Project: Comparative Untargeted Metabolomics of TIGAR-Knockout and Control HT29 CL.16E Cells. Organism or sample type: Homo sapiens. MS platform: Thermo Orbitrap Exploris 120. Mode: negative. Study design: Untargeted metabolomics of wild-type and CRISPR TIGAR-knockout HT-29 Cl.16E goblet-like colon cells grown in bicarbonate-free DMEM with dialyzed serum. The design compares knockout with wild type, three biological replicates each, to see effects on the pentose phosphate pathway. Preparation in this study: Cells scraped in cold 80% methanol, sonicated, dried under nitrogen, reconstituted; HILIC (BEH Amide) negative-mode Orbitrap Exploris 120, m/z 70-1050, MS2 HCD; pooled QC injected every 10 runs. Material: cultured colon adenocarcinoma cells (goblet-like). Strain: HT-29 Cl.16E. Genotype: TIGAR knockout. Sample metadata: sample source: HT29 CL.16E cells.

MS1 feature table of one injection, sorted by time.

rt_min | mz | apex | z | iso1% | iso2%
1.16 | 121.030 | 2.4e6 | 1 | 8 | -
1.16 | 260.015 | 2.3e6 | - | - | -
1.16 | 312.255 | 1.4e6 | 1 | 17 | -
1.16 | 153.982 | 1.0e6 | - | - | -
1.16 | 170.119 | 4.8e5 | - | - | -
1.16 | 271.228 | 6.3e5 | 1 | 18 | -
1.17 | 166.062 | 1.6e6 | - | - | -
1.18 | 623.416 | 8.5e5 | 1 | 34 | -
1.18 | 395.243 | 3.5e6 | 1 | 25 | 2
1.19 | 137.941 | 4.3e6 | - | - | -
1.19 | 431.220 | 1.2e6 | 1 | 26 | 34
1.19 | 194.057 | 8.1e5 | - | - | -
1.20 | 253.040 | 1.0e6 | - | - | -
1.20 | 143.108 | 5.4e5 | - | - | -
1.21 | 212.002 | 1.8e6 | 1 | 10 | -
1.21 | 215.002 | 4.8e6 | - | - | -
1.21 | 76.970 | 3.2e6 | - | - | -
1.21 | 116.929 | 2.0e6 | - | - | -
1.21 | 158.912 | 1.4e6 | - | - | -
1.21 | 435.359 | 8.5e5 | 1 | 32 | -
1.22 | 119.017 | 1.8e6 | - | - | -
1.22 | 198.998 | 1.3e6 | - | - | -
1.22 | 619.337 | 7.1e5 | 1 | 40 | 26
1.23 | 149.061 | 8.1e5 | - | - | -
1.23 | 358.187 | 1.0e6 | - | - | -
1.24 | 314.270 | 1.8e6 | 1 | 17 | -
1.24 | 197.001 | 4.4e6 | 1 | 11 | -
1.25 | 116.935 | 6.6e5 | - | - | -
1.25 | 350.246 | 5.0e5 | 1 | 30 | 30
1.25 | 198.998 | 1.6e6 | - | - | -
1.25 | 114.936 | 1.4e6 | - | - | -
1.26 | 196.017 | 1.8e6 | - | - | -
1.28 | 196.017 | 1.9e6 | 1 | 12 | -
1.28 | 465.168 | 1.5e6 | 1 | 30 | 31
1.29 | 695.487 | 4.6e5 | 1 | 37 | 27
1.30 | 198.014 | 7.2e5 | - | - | -
1.30 | 447.215 | 5.7e6 | 1 | 22 | 32
1.30 | 252.043 | 1.8e6 | - | - | -
1.30 | 152.027 | 8.1e5 | - | - | -
1.30 | 254.040 | 6.1e5 | - | - | -
1.31 | 196.017 | 2.1e6 | - | - | -
1.33 | 481.163 | 5.9e6 | 1 | 24 | 28
1.33 | 226.028 | 5.1e6 | - | - | -
1.33 | 228.025 | 1.7e6 | 1 | 14 | -
1.33 | 123.902 | 4.7e5 | - | - | -
1.34 | 275.034 | 2.6e6 | - | - | -
1.34 | 94.925 | 2.1e6 | - | - | -
1.34 | 167.837 | 6.7e5 | - | - | -
1.34 | 169.834 | 6.1e5 | - | - | -
1.34 | 227.031 | 6.0e5 | - | - | -
1.35 | 79.957 | 8.1e5 | - | - | -
1.35 | 184.938 | 7.0e5 | - | - | -
1.35 | 110.899 | 5.1e5 | - | - | -
1.35 | 136.892 | 6.5e5 | - | - | -
1.36 | 375.157 | 2.2e6 | 1 | 21 | 29
1.37 | 758.473 | 7.4e5 | 1 | 49 | -
1.38 | 108.902 | 7.9e5 | - | - | -
1.38 | 493.127 | 5.6e5 | 1 | 31 | -
1.38 | 357.221 | 6.3e5 | - | - | -
1.38 | 366.241 | 4.9e5 | - | - | -
1.39 | 242.040 | 5.0e6 | 1 | 15 | -
1.39 | 241.047 | 4.8e6 | - | - | -
1.39 | 96.970 | 1.7e6 | - | - | -
1.39 | 304.094 | 1.6e6 | - | - | -
1.39 | 320.135 | 1.0e6 | - | - | -
1.39 | 478.294 | 1.0e6 | 1 | 28 | -
1.39 | 471.325 | 9.0e5 | 1 | 40 | 30
1.39 | 445.186 | 8.0e5 | - | - | -
1.39 | 303.139 | 6.5e5 | - | - | -
1.39 | 476.278 | 6.1e5 | - | - | -
1.39 | 198.033 | 5.5e5 | - | - | -
1.39 | 359.210 | 5.4e5 | - | - | -
1.39 | 236.093 | 5.5e6 | 1 | 12 | -
1.39 | 479.148 | 5.0e6 | 1 | 28 | 34
1.39 | 444.224 | 2.2e6 | 1 | 23 | -
1.39 | 443.171 | 1.9e6 | 1 | 20 | 15
1.39 | 509.122 | 1.6e6 | 1 | 22 | 28
1.39 | 480.200 | 1.4e6 | - | - | -
1.39 | 452.278 | 1.1e6 | - | - | -
1.39 | 181.006 | 9.0e5 | - | - | -
1.39 | 277.156 | 8.6e5 | - | - | -
1.39 | 268.132 | 7.7e5 | - | - | -
1.39 | 169.062 | 6.8e5 | - | - | -
1.39 | 197.057 | 6.2e5 | - | - | -
1.39 | 233.093 | 5.3e5 | - | - | -
1.39 | 482.196 | 5.1e5 | - | - | -
1.39 | 461.181 | 4.7e5 | - | - | -
1.39 | 495.143 | 5.3e6 | 1 | 24 | 36
1.39 | 202.108 | 4.6e6 | 1 | 11 | -
1.39 | 772.529 | 2.5e6 | 1 | 47 | -
1.39 | 459.166 | 2.4e6 | 1 | 24 | -
1.39 | 774.545 | 1.7e6 | 1 | 47 | 24
1.39 | 343.088 | 1.4e6 | 1 | 18 | 44
1.39 | 243.171 | 1.4e6 | - | - | -
1.39 | 229.135 | 1.0e6 | - | - | -
1.39 | 966.554 | 8.9e5 | 1 | 73 | -
1.39 | 98.967 | 8.1e5 | - | - | -
1.39 | 641.211 | 7.4e5 | 1 | 57 | -
1.39 | 778.456 | 7.3e5 | - | - | -
1.39 | 760.529 | 7.1e5 | 1 | 48 | 29
1.39 | 369.168 | 6.0e5 | - | - | -
1.39 | 311.127 | 5.8e5 | - | - | -
1.39 | 741.382 | 5.6e5 | - | - | -
1.40 | 497.158 | 5.0e6 | 1 | 26 | 32
1.40 | 192.067 | 5.0e6 | 1 | 17 | -
1.40 | 762.508 | 3.8e6 | 1 | 55 | -
1.40 | 764.524 | 3.4e6 | 1 | 42 | 21
1.40 | 469.364 | 3.2e6 | 1 | 24 | -
1.40 | 224.068 | 2.1e6 | 1 | 8 | -
1.40 | 736.493 | 1.8e6 | 1 | 54 | -
1.40 | 200.050 | 1.7e6 | - | - | -
1.40 | 270.208 | 1.7e6 | - | - | -
1.40 | 220.065 | 1.7e6 | - | - | -
1.40 | 788.524 | 1.6e6 | 1 | 46 | -
1.40 | 364.225 | 1.4e6 | - | - | -
1.40 | 315.175 | 1.3e6 | - | - | -
1.40 | 698.513 | 1.3e6 | 1 | 49 | -
1.40 | 700.529 | 1.2e6 | 1 | 55 | -
1.40 | 386.211 | 1.1e6 | - | - | -
1.40 | 734.513 | 7.9e5 | 1 | 37 | -
1.40 | 790.540 | 7.8e5 | 1 | 47 | -
1.40 | 348.102 | 7.5e5 | - | - | -
1.40 | 760.493 | 7.2e5 | 1 | 37 | -
1.40 | 505.344 | 6.8e5 | - | - | -
1.40 | 382.272 | 6.8e5 | - | - | -
1.40 | 80.056 | 6.0e5 | - | - | -
1.40 | 734.535 | 5.9e5 | 1 | 44 | 96
1.40 | 666.451 | 5.7e5 | - | - | -
1.40 | 726.545 | 5.4e5 | - | - | -
1.40 | 690.450 | 5.3e5 | - | - | -
1.40 | 374.175 | 5.0e5 | - | - | -
1.40 | 82.946 | 5.0e5 | - | - | -
1.40 | 305.097 | 5.0e5 | - | - | -
1.40 | 664.435 | 4.8e5 | - | - | -
1.40 | 98.025 | 4.6e5 | - | - | -
1.40 | 475.161 | 5.7e6 | 1 | 25 | -
1.40 | 714.508 | 5.2e6 | 1 | 45 | -
1.40 | 885.550 | 4.6e6 | 1 | 48 | -
1.40 | 883.534 | 4.3e6 | 1 | 49 | -
1.40 | 881.518 | 3.6e6 | 1 | 53 | -
1.40 | 511.138 | 3.1e6 | 1 | 24 | 31
1.40 | 857.519 | 2.6e6 | 1 | 51 | -
1.40 | 742.540 | 2.6e6 | 1 | 53 | -
1.40 | 909.550 | 2.5e6 | 1 | 46 | -
1.40 | 683.376 | 2.5e6 | 1 | 43 | -
1.40 | 202.079 | 2.2e6 | 1 | 13 | -
1.40 | 74.025 | 2.2e6 | - | - | -
1.40 | 672.498 | 1.9e6 | 1 | 38 | -
1.40 | 686.477 | 1.5e6 | 1 | 41 | -
1.40 | 333.111 | 1.5e6 | 1 | 20 | 29
1.40 | 277.096 | 1.5e6 | 1 | 14 | 38
1.40 | 738.509 | 1.4e6 | 1 | 55 | -
1.40 | 716.525 | 1.3e6 | 1 | 34 | -
1.40 | 343.206 | 1.3e6 | 1 | 18 | -
1.40 | 688.493 | 1.3e6 | 1 | 51 | -
1.40 | 911.565 | 1.2e6 | 1 | 46 | -
1.40 | 283.051 | 1.2e6 | - | - | -
1.40 | 740.524 | 1.1e6 | 1 | 53 | -
1.40 | 229.156 | 1.1e6 | - | - | -
1.40 | 264.022 | 1.1e6 | - | - | -
1.40 | 327.067 | 1.1e6 | - | - | -
1.40 | 712.493 | 1.1e6 | 1 | 27 | -
1.40 | 388.187 | 1.1e6 | - | - | -
1.40 | 843.539 | 9.7e5 | 1 | 53 | -
1.40 | 734.477 | 8.4e5 | 1 | 51 | -
1.40 | 667.190 | 8.0e5 | - | - | -
1.40 | 907.534 | 7.9e5 | 1 | 53 | -
1.40 | 331.107 | 7.4e5 | - | - | -
1.40 | 188.035 | 7.3e5 | - | - | -
1.40 | 869.555 | 6.8e5 | 1 | 62 | -
1.40 | 227.067 | 6.8e5 | - | - | -
1.40 | 304.107 | 6.5e5 | - | - | -
1.40 | 203.087 | 6.1e5 | - | - | -
1.40 | 804.472 | 6.0e5 | - | - | -
1.40 | 467.287 | 5.6e5 | - | - | -
1.40 | 228.045 | 5.6e5 | - | - | -
1.40 | 867.539 | 5.4e5 | 1 | 66 | -
1.40 | 301.159 | 5.2e5 | - | - | -
1.40 | 163.840 | 5.0e5 | - | - | -
1.41 | 835.534 | 4.6e6 | 1 | 55 | 16
1.41 | 354.203 | 3.4e6 | 1 | 20 | -
1.41 | 833.519 | 3.1e6 | 1 | 49 | -
1.41 | 861.550 | 3.1e6 | 1 | 43 | -
1.41 | 807.503 | 2.6e6 | 1 | 50 | 16
1.41 | 863.566 | 2.1e6 | 1 | 50 | 12
1.41 | 390.180 | 1.4e6 | 1 | 25 | 36
1.41 | 859.535 | 1.2e6 | 1 | 46 | -
1.41 | 278.153 | 8.2e5 | - | - | -
1.41 | 855.503 | 8.0e5 | 1 | 44 | -
1.41 | 225.052 | 5.2e5 | - | - | -
1.41 | 821.555 | 4.8e5 | - | - | -
1.41 | 285.126 | 3.7e6 | 1 | 15 | -
1.41 | 178.051 | 1.5e6 | - | - | -
1.41 | 398.266 | 6.2e5 | - | - | -
1.42 | 188.093 | 5.9e5 | - | - | -
1.43 | 527.299 | 5.1e5 | - | - | -
1.43 | 208.065 | 2.0e6 | 1 | 8 | -
1.43 | 694.667 | 5.3e5 | - | - | -
1.43 | 826.553 | 5.0e5 | 1 | 48 | 23
1.44 | 944.012 | 4.7e5 | - | - | -
